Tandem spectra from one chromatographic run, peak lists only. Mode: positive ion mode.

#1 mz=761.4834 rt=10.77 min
	203.1198 <6>
	219.1440 <100>
	520.0229 <3>
	576.2893 <4>
	632.2928 <6>
	688.2565 <15>
	744.3345 <23>

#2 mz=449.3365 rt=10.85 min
	86.1093 <6>
	243.0403 <15>
	261.2417 <9>
	279.2813 <42>
	290.2251 <6>
	291.1631 <13>
	309.2058 <9>
	329.2408 <7>
	389.3349 <19>
	390.2676 <7>
	391.4715 <8>
	407.3990 <7>
	413.0933 <16>
	417.3590 <7>
	431.4366 <85>
	432.4534 <17>
	433.1133 <5>
	449.3318 <100>

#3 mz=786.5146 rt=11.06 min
	101.0385 <15>
	102.8872 <16>
	116.8608 <16>
	184.0729 <100>
	205.9297 <19>
	236.1246 <32>
	307.3054 <13>
	311.2931 <29>

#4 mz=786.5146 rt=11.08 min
	219.1830 <10>
	350.1547 <53>
	433.3644 <22>
	473.4269 <7>
	512.1636 <6>
	568.2877 <100>
	701.2865 <38>
	702.0607 <5>
	702.9432 <4>
	704.2641 <12>
	726.4395 <20>
	727.5254 <8>
	728.4482 <11>
	730.4771 <10>
	742.1227 <8>
	768.4897 <7>
	769.5810 <12>
	786.5251 <95>

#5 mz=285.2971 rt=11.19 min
	102.1403 <100>
	103.1083 <42>
	116.1523 <52>

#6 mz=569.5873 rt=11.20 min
	284.2945 <53>
	285.2981 <100>
	286.3011 <48>

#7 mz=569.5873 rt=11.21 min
	284.2748 <62>
	285.2835 <100>
	286.2560 <51>
	550.5207 <3>
	551.3911 <4>

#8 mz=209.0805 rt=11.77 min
	139.1650 <10>
	149.0145 <84>
	153.1702 <2>
	163.1183 <2>
	167.0007 <49>
	191.0323 <100>

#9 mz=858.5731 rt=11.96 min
	640.2341 <18>
	720.6107 <15>
	773.3085 <96>
	776.2714 <27>
	797.8434 <29>
	798.7970 <20>
	799.5452 <44>
	800.3879 <79>
	801.3441 <28>
	802.4652 <57>
	813.8377 <25>
	822.8441 <20>
	823.6664 <15>
	828.2374 <15>
	836.3749 <45>
	839.8907 <24>
	840.6425 <100>
	841.5041 <27>

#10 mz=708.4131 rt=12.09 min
	191.2437 <3>
	364.4231 <2>
	367.2972 <3>
	427.0007 <5>
	435.2645 <5>
	519.6173 <7>
	540.0566 <9>
	546.6368 <4>
	565.4760 <3>
	621.4589 <68>
	622.3237 <100>
	623.2905 <7>
	624.1519 <5>
	634.5317 <3>
	648.4024 <2>
	690.3972 <12>
	691.8430 <10>

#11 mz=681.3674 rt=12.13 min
	309.2157 <6>
	469.2679 <4>
	500.7433 <7>
	541.3702 <6>
	561.5867 <4>
	576.4484 <3>
	579.1440 <4>
	607.0777 <6>
	618.4606 <6>
	621.3199 <52>
	622.3074 <100>
	623.0092 <9>
	625.3247 <9>
	639.4175 <18>
	644.9380 <3>
	662.9487 <5>
	663.5521 <15>
	673.1167 <7>

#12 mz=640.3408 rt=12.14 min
	388.2201 <3>
	433.3774 <6>
	434.1665 <10>
	584.3067 <11>
	622.6103 <8>
	623.4539 <100>

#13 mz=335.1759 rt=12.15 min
	193.0986 <2>
	205.0195 <4>
	213.1223 <8>
	215.1393 <7>
	223.0186 <21>
	231.1134 <2>
	243.1505 <43>
	253.1646 <2>
	271.1836 <46>
	277.1158 <8>
	279.0588 <100>
	281.1338 <7>
	283.0504 <2>
	305.0768 <3>

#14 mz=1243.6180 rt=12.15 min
	435.0536 <2>
	510.2206 <4>
	621.3597 <61>
	622.3624 <100>
	623.3614 <61>
	1183.5847 <5>
	1225.4841 <5>

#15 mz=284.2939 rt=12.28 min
	97.0796 <4>
	102.1006 <5>
	116.1273 <5>
	125.1286 <3>
	129.1082 <3>
	149.1847 <5>
	150.1783 <4>
	152.1534 <3>
	164.2052 <4>
	185.1713 <4>
	192.2142 <2>
	200.1902 <5>
	213.2513 <3>
	247.3062 <5>
	248.2639 <56>
	249.2855 <21>
	266.2575 <100>
	267.2187 <47>

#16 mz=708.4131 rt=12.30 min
	425.0590 <11>
	437.3189 <20>
	565.3628 <18>
	619.5359 <13>
	622.1739 <42>
	623.3872 <100>
	625.3171 <27>
	626.5241 <46>
	648.0635 <39>
	649.1676 <40>
	650.1859 <24>
	650.8123 <14>
	657.4581 <13>
	664.2905 <11>
	672.5838 <18>
	673.3712 <12>
	690.4949 <47>
	691.4355 <73>

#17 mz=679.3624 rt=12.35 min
	199.1811 <7>
	312.6966 <5>
	318.2867 <10>
	336.2797 <5>
	514.3636 <8>
	561.1706 <5>
	581.4442 <7>
	593.8823 <30>
	595.0612 <6>
	597.0468 <9>
	619.2966 <40>
	620.1698 <7>
	621.3828 <53>
	634.7953 <8>
	641.1946 <7>
	643.8676 <20>
	661.3589 <76>
	662.5393 <100>

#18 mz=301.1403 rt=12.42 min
	245.0781 <1>
	301.1412 <100>

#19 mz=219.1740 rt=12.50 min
	135.1436 <6>
	149.1203 <9>
	159.0203 <8>
	161.1592 <2>
	163.1630 <100>
	172.8559 <4>
	177.1318 <10>
	178.0961 <9>
	191.1425 <3>
	201.1081 <14>

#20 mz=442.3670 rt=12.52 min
	257.0203 <15>
	283.1526 <23>
	313.2459 <29>
	315.2289 <14>
	330.3208 <10>
	357.0208 <100>
	357.9572 <35>
	369.0682 <64>
	382.0687 <44>
	383.0367 <22>
	383.9981 <28>
	384.9791 <49>
	386.3419 <12>
	398.2709 <12>
	399.0443 <10>
	424.3655 <67>
	425.3500 <56>
	433.8638 <21>

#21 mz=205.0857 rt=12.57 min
	102.9678 <20>
	142.0780 <23>
	145.0427 <19>
	164.9201 <94>
	184.8273 <18>
	187.0304 <54>
	205.0860 <100>

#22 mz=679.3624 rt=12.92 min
	184.0491 <3>
	468.3989 <3>
	479.8214 <3>
	593.9802 <14>
	594.9873 <5>
	596.8538 <5>
	609.3274 <3>
	618.6322 <8>
	619.4865 <14>
	620.5801 <12>
	621.5620 <22>
	623.3160 <4>
	635.8670 <4>
	636.7593 <3>
	643.4191 <3>
	660.6445 <7>
	661.5101 <89>
	662.5200 <100>

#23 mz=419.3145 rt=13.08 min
	71.0471 <9>
	85.0732 <30>
	113.0682 <6>
	127.1141 <81>
	141.1855 <5>
	149.0932 <8>
	261.1879 <8>
	275.0929 <100>
	279.2358 <3>
	289.1491 <6>
	293.1261 <37>
	307.2834 <3>
	401.3349 <5>

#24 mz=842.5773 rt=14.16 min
	184.2060 <38>
	489.5148 <24>
	624.2612 <27>
	648.5960 <24>
	670.5552 <15>
	695.5695 <27>
	702.6855 <37>
	722.7939 <21>
	757.7818 <100>
	766.6357 <17>
	784.5394 <72>
	785.3593 <17>
	787.4166 <23>
	797.7881 <28>
	798.5130 <23>
	801.7982 <14>
	816.4649 <19>
	824.5525 <35>

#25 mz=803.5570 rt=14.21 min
	203.1947 <5>
	204.2059 <3>
	219.1504 <100>
	220.1438 <73>
	221.1695 <18>
	505.2372 <2>
	506.2365 <2>
	561.1224 <3>
	562.2185 <4>
	728.5278 <2>
	729.5067 <4>
	730.5512 <10>
	785.2128 <13>
	786.4852 <63>

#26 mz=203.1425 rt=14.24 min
	105.0608 <5>
	115.9749 <4>
	119.1265 <15>
	121.0631 <59>
	129.0987 <4>
	133.0504 <22>
	135.1259 <5>
	141.9794 <6>
	143.1041 <35>
	150.1042 <5>
	161.1843 <100>
	162.0475 <21>
	170.1988 <6>
	173.1615 <4>
	175.1571 <99>
	185.1520 <90>
	187.1853 <10>
	188.1775 <19>

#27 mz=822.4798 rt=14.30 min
	184.0659 <3>
	386.1257 <10>
	518.4011 <8>
	548.2225 <7>
	549.2888 <2>
	586.3682 <2>
	604.2903 <94>
	737.6011 <3>
	762.4505 <6>
	763.5422 <6>
	766.5221 <100>
	786.0793 <3>
	804.5303 <14>
	805.6266 <5>

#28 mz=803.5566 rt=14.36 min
	203.1727 <7>
	204.1877 <6>
	219.1401 <100>
	220.1335 <84>
	221.1464 <22>
	413.2960 <2>
	505.0014 <2>
	561.3163 <3>
	562.2787 <3>
	617.4315 <2>
	728.2250 <3>
	729.4198 <5>
	730.4692 <14>
	784.8757 <3>
	785.9560 <34>
	786.5734 <48>

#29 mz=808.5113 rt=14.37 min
	152.0068 <11>
	153.0103 <1>
	219.1744 <6>
	220.1776 <4>
	241.1564 <6>
	242.1598 <4>
	370.1736 <28>
	371.1766 <21>
	372.1792 <4>
	588.3407 <9>
	589.3441 <22>
	590.3469 <8>
	806.9333 <1>
	807.0036 <1>
	808.5136 <100>

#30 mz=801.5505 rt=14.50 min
	184.0731 <100>
	185.0759 <14>
	219.1733 <9>
	265.9117 <5>
	298.7598 <4>
	453.7248 <5>
	458.1425 <5>
	492.2461 <5>
	500.4507 <8>
	504.3217 <5>
	518.7140 <4>
	590.5067 <4>
	590.5397 <4>
	624.4320 <12>
	748.5697 <5>

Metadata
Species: Homo sapiens
Material: plasma
Extract: modified Folch chloroform/methanol
Method: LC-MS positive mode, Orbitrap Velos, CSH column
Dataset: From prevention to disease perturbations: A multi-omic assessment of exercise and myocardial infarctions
